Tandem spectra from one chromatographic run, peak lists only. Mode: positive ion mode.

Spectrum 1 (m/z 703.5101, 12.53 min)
strong (>30%): 703.5137
medium (5-30%): 479.2620 591.3866 592.3887 701.5678
weak (<5%): 187.1504 274.1400 367.1403 405.1870 461.2471 480.2709 481.2659 535.3328 537.3365 593.3972 594.4113 637.4706 647.4511 648.4329 700.6130 701.4634 701.6759

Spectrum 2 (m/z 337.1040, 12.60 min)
strong (>30%): 337.1050
medium (5-30%): 336.2560 337.2093

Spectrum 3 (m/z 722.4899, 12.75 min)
strong (>30%): 495.2657 663.4550 664.4568 685.4360 686.4393
medium (5-30%): 439.2033 440.2076 496.2713 551.3301 552.3291 607.3930 665.4578
weak (<5%): 383.1414 497.2773 608.3911 664.5917 687.4385 703.4433

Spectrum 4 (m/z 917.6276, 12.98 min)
strong (>30%): 917.6368
medium (5-30%): 261.1202 332.0189 351.1119 407.1755 408.1736 745.5281 749.4490 857.6135 858.6194 914.6627 915.6644
weak (<5%): 476.2602 745.4791 801.5403 859.6158

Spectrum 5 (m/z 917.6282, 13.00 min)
strong (>30%): 917.6335
medium (5-30%): 305.0966 307.1192 351.1078 352.1092 402.1890 745.4896 805.5241 857.5976 858.6115 914.6755 915.6691
weak (<5%): 253.0862 259.0991 333.0981 801.5505 802.5627

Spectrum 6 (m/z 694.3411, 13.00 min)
strong (>30%): 653.3170 655.3186
medium (5-30%): 575.3646 637.2877 638.2853 639.2845 654.3217 656.3178
weak (<5%): 598.2591 653.4036 653.4890 691.4551

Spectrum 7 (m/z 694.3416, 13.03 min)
strong (>30%): 653.3156 654.3194
medium (5-30%): 637.2794 639.2809 655.3167 656.3138 656.4002
weak (<5%): 597.2487

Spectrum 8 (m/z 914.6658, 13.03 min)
strong (>30%): 261.1172 263.1418 297.0771 333.0970 351.1084 746.4874 857.6016 858.6115 859.6296 912.6536 914.6645
medium (5-30%): 305.1029 315.0951 334.0993 745.4770 911.6583

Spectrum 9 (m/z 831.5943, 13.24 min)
strong (>30%): 831.5955
medium (5-30%): 158.1135 396.2125 607.3569 716.9087 719.4687 720.4722 721.4699 771.6006 828.5494
weak (<5%): 829.5966

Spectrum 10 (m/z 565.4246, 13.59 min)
strong (>30%): 565.4265
medium (5-30%): 238.2179 278.2783 283.2845 310.3092 311.3177 562.3940
weak (<5%): 563.3857

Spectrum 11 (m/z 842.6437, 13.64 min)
strong (>30%): 265.1101 279.0865 297.1012 305.1612 673.4653 731.5235 733.4959 786.5997 842.6450
medium (5-30%): 144.0917 208.1115 251.0969 280.0851 621.3713 622.3656 652.4604 734.5111 785.5961

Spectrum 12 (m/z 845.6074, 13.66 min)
strong (>30%): 845.6106
medium (5-30%): 189.0900 207.1042 251.0944 279.0865 280.0963 673.4638 673.5336 733.4894 734.4910 785.5853 786.5815 787.5772 842.6472 843.6522
weak (<5%): 235.0979 297.0958 619.3992 621.3644 674.4641 730.5198 842.4672

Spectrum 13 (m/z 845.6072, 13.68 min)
strong (>30%): 845.6072
medium (5-30%): 207.1031 279.0856 280.0900 297.0963 673.4610 733.4893 785.5786 842.6474 843.6481
weak (<5%): 187.0755 235.1009 251.0900 561.3354 622.3468 674.4679 675.4709 730.5157 734.4830 786.5878 787.5858 788.5967

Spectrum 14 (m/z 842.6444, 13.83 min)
strong (>30%): 279.0861 733.4797 785.5839
medium (5-30%): 145.1081 161.0935 206.0966 207.0984 233.0829 235.0998 251.0917 252.0866 269.1001 280.0959 297.1005 561.3317 563.3531 651.4826 673.4579 674.4637 734.4795 840.6409 842.6404

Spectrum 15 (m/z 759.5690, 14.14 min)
strong (>30%): 759.5733
medium (5-30%): 184.0764 517.3099 518.3099 535.3277 536.3267 647.4473

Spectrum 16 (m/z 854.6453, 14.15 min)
strong (>30%): 854.6453
medium (5-30%): 122.0960 468.9573 742.5230 743.5333 851.5497 852.5448
weak (<5%): 226.9449 240.9732 631.3955

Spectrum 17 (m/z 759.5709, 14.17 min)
strong (>30%): 759.5737
medium (5-30%): 184.0754 208.0003 226.9508 535.3229 647.4475 648.4478
weak (<5%): 185.0789 240.9709 284.2651 395.1919 430.9168 498.8991 514.0054 517.3113 536.3138 576.5071 649.4593 722.2811 731.6381 745.7349 757.5943

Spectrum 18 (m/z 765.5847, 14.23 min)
strong (>30%): 184.0742
medium (5-30%): 125.0013 184.1128 185.0775 186.1423 246.8431 248.1791 313.2690 359.2511 500.2785 516.3076 577.5565 578.5557 579.5552 583.5140 623.5009 630.7838 685.3772 689.4548 765.5826
weak (<5%): 360.2639 624.4973

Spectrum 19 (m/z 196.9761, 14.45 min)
strong (>30%): 132.9595 155.9752 173.9853
medium (5-30%): 106.9909 111.9835 113.9599 114.9471 116.9745 133.9614 142.9531 150.9677 152.9741 153.9560 156.9790 158.0010 171.9919 174.9841 175.9815
weak (<5%): 98.9408 143.8555 157.9779 177.0625

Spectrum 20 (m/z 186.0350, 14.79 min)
strong (>30%): 145.0079 163.0182
medium (5-30%): 101.0158 102.9955 118.9440 121.0090 131.8902 139.0150 145.9269 146.9930 162.0334 181.0296 186.0361
weak (<5%): 123.0110

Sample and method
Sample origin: Tunicata
Mass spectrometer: Bruker Maxis qTOF
Preparation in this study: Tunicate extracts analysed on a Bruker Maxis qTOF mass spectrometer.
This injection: method: Bruker Maxis qTOF; setting: South Africa marine collection; material: tunicate extract
Data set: South African Tunicate Collection
Accession: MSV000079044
